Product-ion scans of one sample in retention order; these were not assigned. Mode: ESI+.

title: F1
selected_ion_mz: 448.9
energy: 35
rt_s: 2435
287.1;999

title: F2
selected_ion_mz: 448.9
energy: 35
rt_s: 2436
287.1;999

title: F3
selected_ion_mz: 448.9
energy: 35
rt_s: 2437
287.1;999

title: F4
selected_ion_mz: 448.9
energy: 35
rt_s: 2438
287.1;999

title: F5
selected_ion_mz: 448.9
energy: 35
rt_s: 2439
287.1;999

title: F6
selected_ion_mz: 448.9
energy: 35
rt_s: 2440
287.1;999
288.1;12

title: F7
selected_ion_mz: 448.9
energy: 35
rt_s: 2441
287.1;999

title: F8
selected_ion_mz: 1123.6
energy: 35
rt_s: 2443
863.5;20
864.5;13
898.6;11
994.6;71
995.6;48
1037.6;34
1038.6;24
1065.6;999
1066.6;657
1067.6;187
1095.5;20
1096.7;17
1105.6;268
1106.7;144
1107.8;61

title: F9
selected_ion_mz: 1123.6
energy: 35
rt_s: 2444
863.4;24
864.5;14
898.6;18
948.6;12
994.6;82
995.6;47
1037.6;30
1038.7;22
1061.7;12
1062.7;10
1065.6;999
1066.6;617
1067.6;181
1095.6;31
1096.7;16
1105.7;232
1106.7;142
1107.8;52

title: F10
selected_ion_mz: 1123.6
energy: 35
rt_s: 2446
863.5;28
864.6;13
898.5;25
899.5;11
948.6;14
949.7;12
994.5;81
995.6;45
996.6;15
1037.7;38
1038.8;26
1065.7;999
1066.7;689
1067.8;174
1095.6;34
1096.6;26
1105.7;253
1106.7;162
1107.7;44

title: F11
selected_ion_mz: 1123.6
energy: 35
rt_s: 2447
863.5;21
864.5;27
881.7;10
898.6;14
900.8;12
948.8;15
994.6;70
995.6;35
996.6;17
1037.6;32
1038.7;30
1061.8;11
1065.6;999
1066.7;652
1067.7;178
1095.7;32
1096.8;13
1105.7;185
1106.6;164
1107.7;53

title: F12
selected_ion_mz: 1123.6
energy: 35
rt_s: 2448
863.5;18
881.5;11
898.6;12
948.7;14
994.6;61
995.5;47
996.7;13
1037.7;34
1038.7;23
1061.8;12
1065.6;999
1066.6;579
1067.6;189
1095.6;31
1096.7;21
1105.6;218
1106.6;138
1107.7;48

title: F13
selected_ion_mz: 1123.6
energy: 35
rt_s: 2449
863.4;24
864.4;16
898.6;19
899.6;12
948.6;14
949.6;15
994.6;68
995.6;42
996.7;19
1037.6;41
1038.7;23
1061.6;11
1065.6;999
1066.6;636
1067.6;204
1095.6;34
1096.6;14
1105.7;236
1106.7;191
1107.7;52

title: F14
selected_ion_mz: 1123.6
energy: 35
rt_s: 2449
863.4;21
864.5;10
898.5;17
948.7;10
994.6;66
995.6;46
996.6;14
1037.6;39
1038.6;19
1061.8;14
1065.7;999
1066.7;619
1067.8;148
1095.6;31
1096.7;25
1105.6;238
1106.7;159
1107.8;42

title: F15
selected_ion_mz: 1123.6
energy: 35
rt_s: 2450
863.5;22
864.6;16
898.6;16
948.9;11
994.6;91
995.7;46
996.8;14
1021.8;10
1037.7;42
1038.7;33
1061.5;11
1065.6;999
1066.6;603
1067.6;193
1095.7;24
1096.7;17
1097.5;10
1105.6;247
1106.6;125
1107.6;49

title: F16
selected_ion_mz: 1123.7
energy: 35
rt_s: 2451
863.5;27
864.5;14
898.6;22
948.7;14
994.5;78
995.6;64
996.6;20
1037.7;23
1038.7;21
1039.5;11
1061.6;14
1065.6;999
1066.6;671
1067.6;206
1095.7;33
1096.7;24
1097.8;14
1105.7;243
1106.7;176
1107.8;58

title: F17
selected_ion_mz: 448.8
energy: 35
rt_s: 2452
287.1;85
303.1;999

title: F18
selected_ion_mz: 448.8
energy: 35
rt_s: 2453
287.1;56
303.1;999

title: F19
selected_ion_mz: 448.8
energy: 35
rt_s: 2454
287.1;34
303.1;999

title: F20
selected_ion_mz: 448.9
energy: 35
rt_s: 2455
287.1;23
303.1;999

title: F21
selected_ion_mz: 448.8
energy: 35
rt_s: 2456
287.1;17
303.1;999

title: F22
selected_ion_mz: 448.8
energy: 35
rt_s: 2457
287.1;14
303.1;999

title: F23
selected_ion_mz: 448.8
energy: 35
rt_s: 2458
287.1;14
303.1;999

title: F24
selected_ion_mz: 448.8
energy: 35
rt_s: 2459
287.1;11
303.1;999

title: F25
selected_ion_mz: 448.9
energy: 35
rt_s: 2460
287.2;13
303.1;999

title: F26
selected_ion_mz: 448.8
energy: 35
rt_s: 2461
287.2;11
303.1;999

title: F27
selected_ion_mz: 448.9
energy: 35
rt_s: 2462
287.2;14
303.1;999

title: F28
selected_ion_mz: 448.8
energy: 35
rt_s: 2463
287.3;11
303.1;999

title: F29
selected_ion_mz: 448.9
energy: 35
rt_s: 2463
287.3;12
303.1;999

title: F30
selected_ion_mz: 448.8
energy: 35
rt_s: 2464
287.1;13
303.1;999

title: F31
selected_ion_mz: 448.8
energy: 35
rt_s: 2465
287.1;14
303.1;999

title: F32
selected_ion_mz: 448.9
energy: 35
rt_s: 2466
287.2;18
303.1;999

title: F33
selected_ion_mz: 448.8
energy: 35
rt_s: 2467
287.1;17
303.2;999

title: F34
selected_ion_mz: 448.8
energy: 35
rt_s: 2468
287.2;22
303.1;999

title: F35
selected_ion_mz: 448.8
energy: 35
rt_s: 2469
287.2;30
303.1;999

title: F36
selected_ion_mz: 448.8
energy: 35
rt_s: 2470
287.1;29
303.1;999

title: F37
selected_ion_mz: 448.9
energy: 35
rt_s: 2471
287.1;38
303.1;999

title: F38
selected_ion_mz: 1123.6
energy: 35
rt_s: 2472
863.4;23
864.5;16
881.6;12
898.6;21
948.6;11
949.8;12
994.6;76
995.6;43
996.7;12
1037.6;40
1038.6;34
1039.6;10
1061.6;15
1062.7;12
1065.6;999
1066.7;594
1067.7;199
1095.6;32
1096.7;34
1105.7;225
1106.7;150
1107.7;53

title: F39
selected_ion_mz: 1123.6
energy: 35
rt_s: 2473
863.5;27
864.5;16
898.6;19
899.7;11
948.5;13
994.5;71
995.6;49
996.7;11
1037.7;37
1038.7;17
1039.8;12
1061.8;17
1065.6;999
1066.6;596
1067.6;194
1095.6;26
1096.7;26
1105.6;223
1106.7;165
1107.7;58

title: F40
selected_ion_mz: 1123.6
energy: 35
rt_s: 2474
863.5;27
864.4;13
898.6;17
899.6;12
948.6;10
994.6;62
995.6;41
996.7;22
1037.6;34
1038.6;26
1039.8;11
1062.6;11
1065.6;999
1066.7;617
1067.7;209
1095.7;39
1096.7;22
1105.7;235
1106.7;157
1107.8;57

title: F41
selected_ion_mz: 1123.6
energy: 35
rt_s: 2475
863.5;25
898.6;25
948.6;11
994.5;77
995.7;33
996.6;14
1037.6;39
1038.6;29
1061.7;12
1062.7;12
1065.6;999
1066.6;572
1067.7;162
1095.6;40
1096.8;21
1105.6;246
1106.7;150
1107.8;38

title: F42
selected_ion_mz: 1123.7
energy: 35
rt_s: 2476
863.5;29
864.5;12
898.7;11
899.6;11
948.5;13
949.6;14
994.6;69
995.6;46
996.7;15
1037.6;37
1038.7;22
1039.6;14
1061.7;17
1065.6;999
1066.6;647
1067.6;174
1095.6;32
1096.7;25
1105.7;230
1106.7;155
1107.8;51

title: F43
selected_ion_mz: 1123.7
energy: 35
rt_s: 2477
863.5;25
864.5;15
898.7;16
948.6;15
994.5;64
995.5;47
996.5;17
1037.6;35
1038.7;25
1039.7;12
1065.6;999
1066.6;582
1067.7;205
1095.7;35
1096.6;21
1105.7;236
1106.7;162
1107.8;50

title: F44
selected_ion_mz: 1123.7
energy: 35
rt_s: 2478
863.5;20
864.5;12
881.4;11
898.5;18
899.6;13
948.8;13
994.6;85
995.6;38
996.6;11
1037.6;34
1038.6;23
1061.7;12
1065.6;999
1066.6;627
1067.7;202
1095.6;34
1096.7;26
1105.7;257
1106.7;150
1107.7;52

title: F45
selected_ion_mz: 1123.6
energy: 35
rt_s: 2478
863.5;21
864.5;13
898.6;11
948.6;18
949.6;11
966.6;11
994.6;70
995.5;42
1037.6;33
1038.6;17
1061.8;15
1062.8;11
1065.6;999
1066.6;569
1067.7;196
1095.7;32
1096.6;23
1105.6;210
1106.7;147
1107.7;61

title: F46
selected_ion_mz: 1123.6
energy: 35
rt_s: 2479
863.4;29
864.6;15
898.6;17
948.6;14
966.5;11
976.6;10
994.6;68
995.6;41
1037.6;40
1038.6;32
1061.7;17
1065.6;999
1066.6;635
1067.7;182
1095.7;30
1096.7;25
1105.6;223
1106.7;156
1107.8;51

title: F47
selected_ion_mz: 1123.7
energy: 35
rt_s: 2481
863.5;26
864.5;14
898.5;15
948.7;20
994.7;58
995.6;31
1037.6;33
1038.6;28
1039.8;13
1061.7;14
1065.7;999
1066.6;576
1067.7;231
1095.7;35
1096.5;22
1105.7;252
1106.6;156
1107.8;67

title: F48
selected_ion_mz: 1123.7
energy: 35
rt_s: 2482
863.6;26
864.6;15
898.5;18
899.5;12
948.6;10
966.7;10
994.6;70
995.5;27
996.7;17
1037.6;42
1038.6;30
1065.7;999
1066.6;553
1067.6;231
1095.6;35
1096.6;18
1105.6;238
1106.6;151
1107.6;48

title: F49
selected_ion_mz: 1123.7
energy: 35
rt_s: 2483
863.4;26
864.6;12
898.5;11
948.6;13
949.7;11
994.5;83
995.5;33
996.7;11
1021.4;13
1037.7;41
1038.6;20
1048.7;10
1061.8;14
1065.6;999
1066.7;614
1067.7;204
1095.7;38
1096.6;23
1105.7;265
1106.7;169
1107.8;56

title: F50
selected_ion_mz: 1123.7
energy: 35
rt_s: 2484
856.7;10
863.4;24
864.5;18
898.4;18
899.7;13
948.6;14
967.8;11
994.5;77
995.5;59
996.6;12
1021.5;10
1037.6;38
1038.7;34
1062.0;11
1062.9;15
1065.6;999
1066.6;661
1067.7;177
1095.6;36
1096.7;24
1105.7;252
1106.6;127
1107.6;46

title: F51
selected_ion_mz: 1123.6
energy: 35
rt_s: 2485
863.6;27
864.5;10
881.5;11
898.7;11
948.5;13
949.6;16
994.6;68
995.6;51
1037.6;33
1038.7;25
1061.8;13
1062.9;11
1065.6;999
1066.7;592
1067.6;181
1095.7;29
1096.8;27
1105.7;261
1106.7;149
1107.8;46

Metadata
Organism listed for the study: Lotus japonicus
Acquired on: LTQ-FT (Thermo Fisher Scientific)
Sample: organism: Lotus japonicus; ecotype: B-129; tissue: flower
Study: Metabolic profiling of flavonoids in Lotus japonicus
